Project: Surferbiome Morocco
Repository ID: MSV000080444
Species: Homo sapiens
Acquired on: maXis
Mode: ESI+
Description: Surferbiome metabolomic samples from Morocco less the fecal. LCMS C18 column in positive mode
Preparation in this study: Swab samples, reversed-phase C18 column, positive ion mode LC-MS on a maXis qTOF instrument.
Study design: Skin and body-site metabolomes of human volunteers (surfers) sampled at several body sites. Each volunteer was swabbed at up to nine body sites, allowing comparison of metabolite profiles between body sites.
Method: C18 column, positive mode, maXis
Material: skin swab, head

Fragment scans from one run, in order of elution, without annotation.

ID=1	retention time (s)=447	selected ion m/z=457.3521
91.056 <4>
93.074 <4>
109.033 <4>
122.069 <3>
135.081 <4>
140.087 <4>
165.100 <4>
169.121 <4>
173.094 <4>
173.139 <4>
176.152 <4>
189.164 <7>
199.024 <7>
203.116 <4>
209.155 <10>
217.036 <4>
244.217 <4>
248.175 <4>
251.165 <4>
257.193 <4>
271.155 <4>
285.218 <5>
286.246 <4>
302.233 <4>
332.726 <4>
361.284 <4>
396.366 <4>
403.333 <4>
429.382 <4>
438.392 <4>
439.357 <4>
441.340 <6>
447.457 <5>
455.315 <4>
455.353 <16>
457.352 <100>
$$$$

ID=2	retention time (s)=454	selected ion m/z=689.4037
89.065 <4>
117.095 <3>
117.121 <4>
155.105 <4>
204.154 <4>
215.125 <3>
223.150 <3>
232.134 <3>
233.080 <4>
257.253 <3>
278.208 <3>
291.234 <3>
311.298 <4>
337.106 <10>
338.139 <3>
347.261 <11>
348.258 <5>
349.253 <4>
365.052 <3>
365.138 <100>
366.140 <24>
367.142 <6>
376.213 <3>
383.109 <3>
389.195 <3>
455.256 <4>
561.248 <3>
562.341 <3>
590.434 <3>
666.939 <4>
685.636 <3>
686.505 <3>
686.548 <14>
687.465 <5>
687.504 <4>
687.542 <5>
$$$$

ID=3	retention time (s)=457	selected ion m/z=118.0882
100.112 <11>
118.089 <100>
$$$$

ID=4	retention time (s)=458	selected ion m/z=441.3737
109.103 <33>
121.102 <50>
123.119 <37>
125.098 <30>
125.154 <29>
137.137 <32>
147.121 <55>
149.134 <70>
160.119 <32>
170.105 <29>
173.128 <50>
180.150 <38>
185.926 <32>
187.148 <32>
187.232 <32>
191.145 <30>
191.183 <31>
203.150 <31>
203.182 <41>
213.163 <39>
215.141 <30>
219.173 <31>
236.134 <32>
245.184 <33>
250.194 <50>
257.189 <40>
267.212 <33>
311.270 <29>
313.255 <36>
405.353 <93>
406.361 <41>
423.365 <100>
424.371 <83>
425.343 <31>
439.373 <36>
441.371 <82>
$$$$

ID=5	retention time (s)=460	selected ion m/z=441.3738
109.103 <58>
111.121 <29>
121.102 <45>
138.026 <33>
140.066 <28>
149.131 <28>
159.124 <30>
169.100 <36>
169.128 <32>
172.154 <32>
193.167 <28>
201.165 <31>
215.183 <33>
219.182 <28>
219.210 <48>
221.196 <35>
231.176 <31>
235.171 <48>
261.189 <38>
269.240 <32>
287.272 <31>
289.199 <35>
295.248 <28>
311.268 <32>
327.274 <40>
377.311 <28>
406.355 <69>
422.365 <46>
423.363 <67>
425.420 <29>
426.380 <37>
427.320 <30>
434.127 <30>
439.319 <100>
439.861 <29>
441.371 <100>
$$$$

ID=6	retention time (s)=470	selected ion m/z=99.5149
87.157 <15>
88.011 <100>
96.345 <43>
99.512 <93>
$$$$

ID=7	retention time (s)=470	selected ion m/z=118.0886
79.979 <14>
86.073 <7>
118.089 <100>
$$$$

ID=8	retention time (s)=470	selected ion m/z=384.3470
95.083 <21>
121.109 <23>
131.166 <18>
139.157 <23>
149.136 <40>
153.134 <21>
155.150 <22>
165.166 <25>
170.128 <18>
176.117 <16>
177.166 <44>
196.179 <15>
203.128 <18>
203.190 <21>
205.198 <21>
207.010 <23>
223.250 <18>
229.199 <24>
239.182 <19>
275.173 <19>
293.209 <20>
293.239 <18>
296.253 <25>
296.297 <14>
301.241 <15>
307.264 <18>
321.315 <18>
338.346 <100>
339.351 <25>
343.179 <21>
349.205 <20>
349.305 <16>
360.155 <17>
365.254 <14>
367.453 <16>
382.137 <18>
$$$$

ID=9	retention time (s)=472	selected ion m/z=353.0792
95.019 <44>
103.062 <53>
108.047 <26>
123.125 <34>
129.094 <44>
131.070 <41>
137.138 <52>
139.988 <32>
141.114 <53>
147.084 <58>
149.138 <42>
222.229 <49>
235.029 <35>
236.986 <40>
238.767 <31>
239.139 <47>
270.173 <77>
271.279 <47>
295.189 <43>
307.246 <27>
313.289 <65>
317.323 <58>
323.186 <55>
331.297 <53>
331.923 <42>
332.321 <55>
334.312 <38>
335.276 <37>
336.336 <32>
345.227 <42>
351.120 <47>
351.187 <41>
351.218 <100>
351.257 <44>
351.288 <36>
353.076 <41>
$$$$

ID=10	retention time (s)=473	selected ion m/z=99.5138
79.406 <5>
86.830 <26>
99.512 <100>
$$$$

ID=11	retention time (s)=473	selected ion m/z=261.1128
90.948 <12>
149.014 <15>
159.101 <11>
161.096 <13>
162.094 <15>
164.120 <18>
167.108 <5>
168.083 <16>
177.113 <13>
209.195 <8>
217.144 <22>
227.163 <14>
243.143 <14>
261.116 <100>
$$$$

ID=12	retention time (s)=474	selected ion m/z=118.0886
99.012 <12>
113.849 <16>
118.090 <100>
$$$$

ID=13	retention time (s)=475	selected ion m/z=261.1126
183.139 <13>
215.069 <15>
223.048 <10>
245.227 <17>
261.112 <100>
$$$$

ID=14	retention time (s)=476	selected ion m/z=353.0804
97.969 <34>
99.065 <48>
117.072 <43>
131.091 <36>
137.105 <34>
139.070 <27>
183.177 <38>
193.046 <22>
211.195 <33>
218.044 <29>
226.951 <36>
253.122 <37>
261.877 <4>
265.246 <12>
267.014 <18>
268.132 <29>
292.702 <16>
303.270 <41>
313.300 <32>
314.304 <17>
319.193 <38>
330.832 <28>
331.301 <65>
331.961 <17>
332.294 <32>
332.317 <38>
337.273 <32>
337.316 <31>
349.324 <32>
351.113 <31>
351.150 <20>
351.184 <71>
351.214 <44>
351.261 <33>
351.274 <28>
353.082 <100>
$$$$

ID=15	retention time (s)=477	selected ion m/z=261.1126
149.104 <25>
207.248 <7>
218.147 <15>
225.143 <20>
245.181 <11>
261.112 <100>
$$$$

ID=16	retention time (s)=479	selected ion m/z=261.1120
146.026 <26>
178.168 <31>
183.091 <30>
184.101 <37>
187.170 <36>
203.133 <6>
205.837 <18>
227.161 <32>
243.165 <23>
244.164 <36>
244.207 <22>
245.137 <22>
261.115 <100>
$$$$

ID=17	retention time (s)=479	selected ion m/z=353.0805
75.036 <47>
151.153 <45>
153.038 <40>
158.979 <26>
171.143 <49>
175.153 <58>
201.158 <41>
204.086 <44>
215.148 <22>
223.134 <35>
227.164 <44>
234.122 <48>
259.244 <46>
264.745 <29>
267.160 <33>
272.259 <36>
286.841 <33>
291.207 <40>
312.242 <40>
313.293 <33>
314.304 <28>
318.210 <57>
320.224 <36>
331.223 <46>
331.305 <100>
331.346 <44>
332.304 <90>
333.168 <23>
333.252 <44>
334.308 <56>
338.333 <38>
349.306 <37>
351.120 <29>
351.219 <71>
351.341 <57>
353.085 <37>
$$$$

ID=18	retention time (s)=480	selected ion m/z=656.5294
115.075 <64>
117.095 <59>
118.099 <42>
131.164 <32>
133.089 <49>
137.105 <39>
157.115 <32>
159.142 <36>
168.112 <39>
175.135 <48>
176.133 <37>
177.117 <35>
186.127 <73>
205.144 <35>
215.152 <34>
233.178 <86>
244.170 <31>
262.197 <36>
270.713 <41>
271.708 <41>
279.250 <32>
309.278 <33>
328.751 <40>
338.111 <86>
339.114 <46>
342.753 <32>
350.266 <33>
369.185 <33>
411.377 <41>
447.289 <46>
477.388 <32>
483.374 <32>
503.318 <41>
563.377 <40>
640.504 <38>
656.532 <100>
$$$$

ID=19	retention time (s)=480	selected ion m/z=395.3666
109.102 <31>
111.117 <32>
133.083 <31>
142.099 <41>
147.118 <27>
157.102 <37>
159.115 <61>
163.149 <39>
165.097 <28>
174.139 <22>
187.148 <23>
195.124 <63>
199.154 <58>
201.163 <66>
214.167 <23>
227.170 <30>
235.154 <36>
241.188 <27>
253.198 <25>
255.204 <33>
296.681 <38>
327.309 <22>
334.011 <34>
334.167 <24>
337.108 <55>
353.329 <25>
371.212 <24>
375.341 <23>
377.330 <97>
378.328 <42>
379.299 <31>
383.133 <28>
393.218 <29>
393.300 <29>
393.349 <46>
395.370 <100>
$$$$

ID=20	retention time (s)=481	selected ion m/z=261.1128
169.126 <11>
177.087 <4>
177.108 <4>
177.163 <21>
189.163 <7>
207.139 <18>
208.139 <7>
226.146 <20>
243.121 <25>
244.133 <23>
245.096 <16>
261.110 <100>
$$$$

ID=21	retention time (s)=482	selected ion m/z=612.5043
97.103 <55>
101.060 <53>
117.091 <49>
118.087 <60>
130.098 <51>
133.084 <80>
145.109 <54>
173.099 <54>
177.114 <48>
197.079 <54>
200.119 <56>
219.164 <48>
221.145 <54>
232.131 <55>
233.071 <48>
233.945 <70>
248.218 <53>
263.124 <52>
270.249 <56>
271.263 <48>
281.073 <53>
287.697 <61>
297.074 <48>
330.225 <61>
331.176 <55>
337.106 <77>
371.232 <47>
382.219 <54>
389.811 <52>
510.355 <57>
529.398 <90>
584.892 <56>
597.468 <63>
610.403 <75>
610.482 <53>
612.508 <100>
$$$$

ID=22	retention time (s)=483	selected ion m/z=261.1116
95.088 <18>
134.071 <14>
190.091 <13>
195.873 <19>
197.987 <14>
201.118 <6>
215.907 <19>
261.111 <100>
$$$$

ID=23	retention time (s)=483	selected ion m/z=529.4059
121.102 <8>
149.065 <7>
149.133 <7>
161.134 <5>
177.115 <5>
195.128 <5>
197.152 <5>
199.136 <11>
203.133 <8>
209.158 <8>
213.112 <8>
215.180 <6>
271.262 <7>
276.242 <7>
299.302 <7>
311.294 <6>
315.259 <5>
337.102 <9>
339.277 <6>
371.204 <5>
400.252 <7>
402.203 <5>
421.358 <8>
435.350 <4>
447.191 <5>
464.883 <7>
493.375 <4>
493.428 <4>
495.378 <5>
509.398 <5>
520.858 <10>
526.370 <5>
526.434 <8>
527.315 <5>
527.401 <11>
529.406 <100>
$$$$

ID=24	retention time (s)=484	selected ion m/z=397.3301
95.088 <8>
97.101 <7>
101.102 <6>
107.082 <7>
108.987 <5>
129.071 <6>
139.152 <4>
155.108 <8>
175.019 <5>
175.153 <7>
176.981 <8>
185.133 <7>
211.117 <8>
227.112 <5>
227.190 <8>
229.783 <5>
243.878 <4>
253.840 <5>
255.728 <7>
271.236 <5>
275.278 <7>
283.076 <5>
301.241 <8>
337.102 <14>
338.395 <6>
339.105 <5>
349.324 <6>
351.191 <6>
375.202 <4>
378.354 <6>
378.454 <4>
395.248 <5>
395.277 <7>
395.317 <6>
395.368 <9>
397.330 <100>
$$$$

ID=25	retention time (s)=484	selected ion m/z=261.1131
91.082 <41>
93.072 <24>
121.102 <34>
132.108 <24>
151.116 <21>
173.976 <19>
184.101 <27>
185.084 <21>
198.091 <31>
205.192 <9>
207.136 <18>
225.145 <31>
243.050 <11>
243.115 <9>
243.155 <7>
244.151 <22>
245.140 <22>
245.174 <30>
247.029 <15>
247.943 <8>
261.115 <100>
$$$$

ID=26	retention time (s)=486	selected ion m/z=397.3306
88.054 <4>
95.088 <6>
117.095 <8>
133.106 <4>
133.977 <5>
145.102 <4>
151.145 <5>
157.130 <5>
161.131 <4>
173.130 <6>
177.166 <5>
194.166 <5>
209.120 <4>
209.987 <3>
220.086 <4>
222.894 <5>
242.938 <3>
247.248 <4>
255.210 <4>
283.197 <3>
293.280 <5>
301.283 <4>
325.223 <4>
336.154 <4>
337.103 <7>
339.288 <4>
340.369 <4>
362.032 <5>
372.216 <3>
378.312 <5>
381.244 <3>
387.757 <4>
395.293 <4>
395.373 <4>
397.331 <100>
$$$$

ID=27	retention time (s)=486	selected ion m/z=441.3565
97.064 <11>
98.071 <9>
127.114 <14>
141.093 <11>
159.980 <8>
162.979 <11>
169.126 <11>
170.946 <12>
186.176 <15>
187.137 <8>
187.167 <14>
189.116 <10>
189.168 <12>
199.026 <11>
210.970 <10>
215.110 <13>
219.179 <10>
222.194 <9>
229.193 <8>
237.051 <10>
242.288 <9>
255.181 <13>
262.147 <15>
265.178 <11>
282.104 <11>
295.217 <11>
341.272 <9>
373.890 <9>
393.016 <8>
395.321 <11>
404.112 <9>
422.371 <8>
425.318 <8>
427.304 <9>
439.360 <20>
441.358 <100>
$$$$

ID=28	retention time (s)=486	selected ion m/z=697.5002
87.047 <27>
95.976 <24>
99.083 <26>
115.079 <24>
117.096 <36>
133.089 <24>
135.111 <27>
137.108 <30>
143.110 <32>
157.100 <31>
157.123 <43>
175.136 <78>
186.127 <47>
233.180 <33>
235.178 <29>
244.160 <28>
244.183 <24>
273.695 <25>
301.186 <24>
302.210 <39>
313.195 <34>
331.231 <25>
331.729 <40>
349.263 <30>
358.270 <27>
447.291 <51>
506.336 <25>
581.834 <25>
617.471 <33>
687.511 <25>
694.521 <51>
695.014 <67>
695.431 <24>
695.521 <31>
695.974 <31>
697.498 <100>
$$$$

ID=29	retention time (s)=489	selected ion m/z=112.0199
89.970 <11>
92.007 <53>
97.014 <54>
100.015 <100>
100.964 <55>
$$$$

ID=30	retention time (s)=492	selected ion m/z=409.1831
105.035 <22>
116.058 <21>
118.046 <25>
128.142 <16>
128.902 <17>
131.073 <16>
141.091 <22>
149.032 <16>
149.056 <19>
153.093 <19>
172.118 <100>
172.156 <22>
173.120 <17>
173.165 <28>
179.095 <20>
184.077 <15>
201.866 <15>
204.090 <24>
205.090 <21>
205.121 <17>
211.028 <15>
243.807 <16>
257.039 <16>
257.234 <16>
269.237 <24>
275.169 <19>
302.257 <16>
310.317 <15>
359.269 <17>
382.791 <18>
383.160 <15>
388.055 <19>
391.245 <16>
391.342 <21>
393.304 <16>
407.239 <18>
$$$$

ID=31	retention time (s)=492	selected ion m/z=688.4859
85.102 <46>
117.094 <100>
149.061 <43>
157.107 <61>
166.125 <43>
175.133 <75>
186.143 <54>
189.138 <40>
209.132 <41>
215.142 <43>
216.167 <43>
233.177 <72>
235.160 <47>
235.182 <41>
248.165 <47>
255.229 <41>
262.200 <49>
262.705 <47>
270.726 <55>
271.219 <45>
283.170 <46>
316.309 <44>
320.236 <42>
349.276 <43>
383.764 <49>
390.251 <67>
429.283 <49>
439.308 <56>
445.292 <47>
447.300 <43>
447.823 <65>
507.338 <43>
621.414 <55>
649.433 <44>
685.546 <52>
688.487 <46>
$$$$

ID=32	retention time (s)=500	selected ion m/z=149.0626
105.035 <31>
105.098 <6>
106.044 <13>
116.981 <5>
149.063 <100>
$$$$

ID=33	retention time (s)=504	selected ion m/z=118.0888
82.997 <13>
118.089 <100>
$$$$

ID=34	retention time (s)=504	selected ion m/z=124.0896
101.280 <11>
108.788 <3>
124.090 <100>
$$$$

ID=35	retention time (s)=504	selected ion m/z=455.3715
113.101 <4>
123.121 <8>
149.065 <7>
163.073 <11>
171.032 <7>
189.978 <8>
191.112 <8>
233.186 <7>
236.250 <5>
247.108 <10>
249.938 <5>
257.017 <4>
267.157 <5>
280.154 <10>
283.140 <6>
301.211 <6>
303.149 <6>
324.031 <9>
330.030 <8>
337.115 <8>
339.112 <8>
382.340 <10>
391.308 <9>
395.373 <10>
413.267 <15>
414.261 <9>
415.261 <5>
416.177 <8>
417.069 <6>
436.076 <7>
438.225 <10>
439.420 <6>
453.135 <6>
453.202 <7>
453.359 <21>
455.374 <100>
$$$$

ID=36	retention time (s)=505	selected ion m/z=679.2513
89.062 <2>
133.087 <4>
163.111 <2>
164.079 <2>
243.101 <2>
247.208 <2>
320.686 <2>
337.106 <57>
338.107 <13>
339.113 <4>
365.139 <100>
365.200 <2>
366.143 <21>
367.143 <7>
438.337 <2>
669.446 <3>
670.460 <2>
675.475 <3>
675.981 <3>
677.474 <3>
$$$$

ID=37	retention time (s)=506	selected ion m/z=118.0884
91.056 <26>
118.088 <100>
$$$$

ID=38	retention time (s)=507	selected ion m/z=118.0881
96.863 <12>
101.895 <13>
118.089 <100>
$$$$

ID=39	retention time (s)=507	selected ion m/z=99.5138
97.009 <100>
99.514 <88>
$$$$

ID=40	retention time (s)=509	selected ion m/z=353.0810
86.030 <35>
99.058 <32>
120.083 <44>
135.123 <31>
151.106 <31>
168.091 <30>
187.208 <41>
195.062 <31>
218.091 <36>
219.208 <41>
231.084 <30>
239.146 <36>
263.269 <31>
266.968 <38>
275.140 <5>
310.205 <16>
317.027 <18>
319.236 <36>
332.828 <28>
337.241 <28>
343.755 <6>
351.117 <16>
351.210 <82>
353.081 <100>
$$$$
